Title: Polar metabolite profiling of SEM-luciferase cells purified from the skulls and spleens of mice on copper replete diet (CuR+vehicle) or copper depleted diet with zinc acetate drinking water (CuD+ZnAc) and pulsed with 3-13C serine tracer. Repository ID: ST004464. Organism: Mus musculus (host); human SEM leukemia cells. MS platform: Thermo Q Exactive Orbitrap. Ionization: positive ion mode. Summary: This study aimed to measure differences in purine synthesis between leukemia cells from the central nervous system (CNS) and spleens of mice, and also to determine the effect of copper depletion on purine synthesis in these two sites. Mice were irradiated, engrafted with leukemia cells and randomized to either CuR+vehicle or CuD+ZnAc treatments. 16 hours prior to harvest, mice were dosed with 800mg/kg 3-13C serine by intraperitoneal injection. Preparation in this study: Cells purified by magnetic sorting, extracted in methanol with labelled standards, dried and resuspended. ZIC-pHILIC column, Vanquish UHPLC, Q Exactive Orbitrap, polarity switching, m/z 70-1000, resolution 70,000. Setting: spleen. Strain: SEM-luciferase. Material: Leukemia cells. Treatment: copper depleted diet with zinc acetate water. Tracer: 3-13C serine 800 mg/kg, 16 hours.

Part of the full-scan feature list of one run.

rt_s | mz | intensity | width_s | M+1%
237 | 262.157 | 1.2e5 | 26 | -
237 | 277.190 | 9.9e4 | 11 | -
237 | 244.082 | 7.8e4 | 9 | -
238 | 270.307 | 2.6e5 | 46 | -
238 | 340.332 | 2.5e5 | 85 | -
238 | 791.936 | 1.4e5 | 15 | -
238 | 156.101 | 9.9e4 | 28 | -
238 | 164.143 | 8.9e4 | 15 | -
238 | 724.493 | 8.8e4 | 7 | -
239 | 457.278 | 9.7e4 | 23 | -
239 | 228.118 | 8.1e4 | 18 | -
239 | 270.235 | 8.0e4 | 16 | -
239 | 239.171 | 7.9e4 | 10 | -
239 | 193.121 | 6.9e4 | 18 | -
241 | 212.210 | 9.2e4 | 20 | -
241 | 94.045 | 8.7e4 | 31 | -
241 | 128.034 | 8.5e4 | 9 | -
241 | 115.050 | 8.2e4 | 17 | -
241 | 846.411 | 7.6e4 | 8 | -
242 | 310.298 | 2.9e5 | 82 | -
242 | 240.155 | 1.0e5 | 25 | -
242 | 98.096 | 7.2e4 | 7 | -
243 | 437.349 | 1.0e5 | 18 | -
243 | 121.028 | 9.0e4 | 18 | -
243 | 443.015 | 8.4e4 | 9 | -
243 | 123.116 | 8.2e4 | 5 | -
244 | 354.988 | 1.4e5 | 18 | -
244 | 842.924 | 9.6e4 | 5 | -
246 | 414.212 | 1.5e5 | 20 | -
246 | 276.062 | 8.2e4 | 8 | -
246 | 350.969 | 6.7e4 | 9 | -
246 | 152.047 | 6.5e4 | 12 | -
247 | 201.086 | 4.9e5 | 24 | -
247 | 459.948 | 1.4e5 | 37 | -
247 | 445.920 | 1.0e5 | 12 | -
247 | 214.069 | 9.3e4 | 20 | -
247 | 178.158 | 9.3e4 | 35 | -
247 | 196.096 | 8.4e4 | 13 | -
247 | 334.992 | 8.3e4 | 7 | -
247 | 256.169 | 7.8e4 | 20 | -
247 | 188.127 | 7.0e4 | 15 | -
249 | 149.063 | 1.3e5 | 32 | -
249 | 216.156 | 1.0e5 | 43 | -
249 | 84.044 | 1.0e5 | 18 | -
249 | 171.076 | 9.2e4 | 8 | -
249 | 308.058 | 8.6e4 | 18 | -
249 | 302.221 | 8.4e4 | 9 | -
249 | 336.296 | 8.3e4 | 26 | -
249 | 156.065 | 8.3e4 | 8 | -
249 | 135.080 | 8.1e4 | 16 | -
249 | 394.267 | 8.0e4 | 9 | -
249 | 183.137 | 7.9e4 | 21 | -
249 | 224.125 | 7.3e4 | 10 | -
250 | 439.356 | 9.4e4 | 17 | -
250 | 144.138 | 7.4e4 | 9 | -
250 | 90.659 | 7.1e4 | 21 | -
251 | 183.076 | 1.3e5 | 23 | -
251 | 184.132 | 9.0e4 | 14 | -
252 | 217.067 | 1.8e5 | 37 | -
252 | 780.557 | 9.0e4 | 21 | -
252 | 272.178 | 9.0e4 | 6 | -
252 | 128.143 | 8.6e4 | 24 | -
252 | 91.054 | 8.2e4 | 13 | -
252 | 159.148 | 7.2e4 | 9 | -
253 | 137.045 | 6.2e5 | 16 | -
253 | 414.021 | 4.2e5 | 62 | -
253 | 414.208 | 1.9e5 | 9 | -
253 | 142.062 | 1.8e5 | 13 | -
253 | 443.015 | 1.2e5 | 25 | -
253 | 556.408 | 1.2e5 | 32 | -
253 | 182.080 | 8.6e4 | 15 | -
254 | 321.301 | 1.1e5 | 30 | -
254 | 222.109 | 6.8e4 | 18 | -
256 | 396.958 | 2.5e5 | 45 | -
256 | 337.315 | 1.8e5 | 24 | -
256 | 384.291 | 8.7e4 | 14 | -
256 | 202.034 | 6.2e4 | 8 | -
257 | 90.108 | 3.2e5 | 67 | -
257 | 90.106 | 2.1e5 | 67 | -
257 | 103.500 | 2.0e5 | 86 | -
257 | 413.760 | 2.0e5 | 29 | -
257 | 144.101 | 1.7e5 | 21 | -
257 | 155.081 | 1.7e5 | 20 | -
257 | 90.217 | 1.4e5 | 63 | -
257 | 115.086 | 1.4e5 | 14 | -
257 | 206.125 | 1.3e5 | 9 | -
257 | 144.174 | 1.2e5 | 16 | -
257 | 413.000 | 1.2e5 | 18 | -
257 | 338.143 | 1.2e5 | 38 | -
257 | 168.157 | 9.4e4 | 17 | -
257 | 282.106 | 8.7e4 | 13 | -
257 | 170.153 | 8.5e4 | 8 | -
257 | 301.077 | 7.6e4 | 14 | -
257 | 247.160 | 6.4e4 | 7 | -
258 | 222.145 | 9.7e4 | 21 | -
258 | 527.401 | 8.7e4 | 16 | -
258 | 91.713 | 7.5e4 | 33 | -
258 | 846.413 | 6.5e4 | 12 | -
259 | 144.065 | 2.2e5 | 32 | -
259 | 138.121 | 2.1e5 | 43 | -
259 | 140.081 | 8.6e4 | 17 | -
259 | 84.063 | 8.6e4 | 20 | -
260 | 285.196 | 1.3e5 | 22 | -
260 | 163.147 | 1.2e5 | 28 | -
261 | 142.049 | 2.2e5 | 29 | -
261 | 350.969 | 8.5e4 | 8 | -
261 | 273.025 | 8.0e4 | 18 | -
261 | 242.279 | 7.8e4 | 6 | -
261 | 102.091 | 6.7e4 | 8 | -
262 | 122.071 | 8.5e4 | 12 | -
262 | 204.111 | 8.0e4 | 10 | -
264 | 76.075 | 9.5e4 | 16 | -
264 | 206.152 | 8.2e4 | 9 | -
264 | 130.163 | 7.6e4 | 22 | -
265 | 395.973 | 2.1e5 | 37 | -
265 | 380.945 | 1.8e5 | 54 | -
265 | 836.584 | 8.9e4 | 17 | -
265 | 123.099 | 7.0e4 | 7 | -
265 | 141.123 | 6.2e4 | 8 | -
266 | 413.946 | 3.6e5 | 77 | -
266 | 413.000 | 1.2e5 | 9 | -
266 | 133.079 | 1.1e5 | 33 | -
266 | 115.050 | 9.1e4 | 10 | -
266 | 228.155 | 6.2e4 | 7 | -
267 | 158.190 | 2.2e5 | 26 | -
267 | 413.930 | 1.1e5 | 7 | -
267 | 238.175 | 8.3e4 | 15 | -
267 | 206.064 | 6.7e4 | 18 | -
268 | 414.205 | 1.6e5 | 8 | -
269 | 414.029 | 1.5e5 | 9 | -
269 | 291.050 | 1.1e5 | 17 | -
269 | 159.148 | 7.4e4 | 5 | -
269 | 186.112 | 6.9e4 | 10 | -
269 | 277.170 | 6.1e4 | 8 | -
270 | 417.974 | 2.4e5 | 70 | -
270 | 414.214 | 1.5e5 | 20 | -
270 | 187.180 | 1.3e5 | 25 | -
270 | 402.983 | 9.9e4 | 25 | -
272 | 413.938 | 1.6e5 | 5 | -
272 | 135.080 | 9.2e4 | 13 | -
272 | 277.190 | 8.0e4 | 8 | -
273 | 147.080 | 1.1e5 | 41 | -
273 | 313.225 | 8.1e4 | 8 | -
274 | 215.064 | 2.0e5 | 10 | -
274 | 199.983 | 1.6e5 | 8 | -
274 | 136.111 | 1.4e5 | 61 | -
274 | 328.991 | 1.1e5 | 16 | -
274 | 273.025 | 1.1e5 | 10 | -
274 | 123.116 | 9.2e4 | 17 | -
275 | 415.075 | 5.9e5 | 8 | -
275 | 354.971 | 4.2e5 | 141 | -
275 | 271.030 | 3.2e5 | 10 | -
275 | 438.035 | 2.2e5 | 8 | -
275 | 334.992 | 2.1e5 | 3 | -
275 | 168.065 | 1.4e5 | 32 | -
275 | 421.312 | 1.3e5 | 21 | -
275 | 358.184 | 1.3e5 | 13 | -
275 | 174.127 | 1.3e5 | 41 | -
275 | 275.068 | 1.1e5 | 5 | -
276 | 420.295 | 1.6e5 | 15 | -
276 | 445.151 | 1.2e5 | 67 | -
276 | 214.069 | 1.1e5 | 25 | -
276 | 90.658 | 1.0e5 | 13 | -
276 | 354.988 | 9.6e4 | 8 | -
277 | 235.908 | 5.2e5 | 21 | -
277 | 543.998 | 1.8e5 | 16 | -
277 | 402.074 | 1.4e5 | 6 | -
277 | 196.096 | 1.1e5 | 101 | -
279 | 118.081 | 4.2e5 | 7 | -
279 | 283.029 | 3.9e5 | 23 | -
279 | 366.986 | 2.3e5 | 20 | -
279 | 696.987 | 2.3e5 | 14 | -
279 | 535.057 | 2.2e5 | 15 | -
279 | 276.062 | 1.8e5 | 24 | -
279 | 435.913 | 1.5e5 | 28 | -
279 | 361.107 | 1.4e5 | 20 | -
279 | 192.049 | 1.3e5 | 30 | -
279 | 258.162 | 1.2e5 | 26 | -
280 | 750.375 | 6.4e5 | 32 | 66
280 | 233.910 | 4.9e5 | 22 | -
280 | 90.547 | 4.2e5 | 35 | -
280 | 830.426 | 3.4e5 | 47 | 55
280 | 118.079 | 2.2e5 | 17 | -
280 | 477.921 | 1.8e5 | 20 | -
280 | 571.993 | 1.6e5 | 29 | -
280 | 459.043 | 1.5e5 | 26 | -
280 | 193.001 | 1.5e5 | 35 | -
280 | 496.909 | 1.5e5 | 42 | -
280 | 753.530 | 1.4e5 | 40 | -
280 | 90.659 | 1.3e5 | 8 | -
280 | 271.087 | 1.3e5 | 59 | -
280 | 130.086 | 1.2e5 | 31 | -
280 | 163.132 | 1.2e5 | 15 | -
280 | 356.151 | 1.0e5 | 13 | -
280 | 222.109 | 9.0e4 | 13 | -
280 | 157.133 | 8.9e4 | 25 | -
281 | 137.045 | 5.2e5 | 37 | -
281 | 248.143 | 3.2e5 | 23 | -
281 | 567.029 | 2.5e5 | 12 | -
281 | 350.994 | 2.5e5 | 12 | -
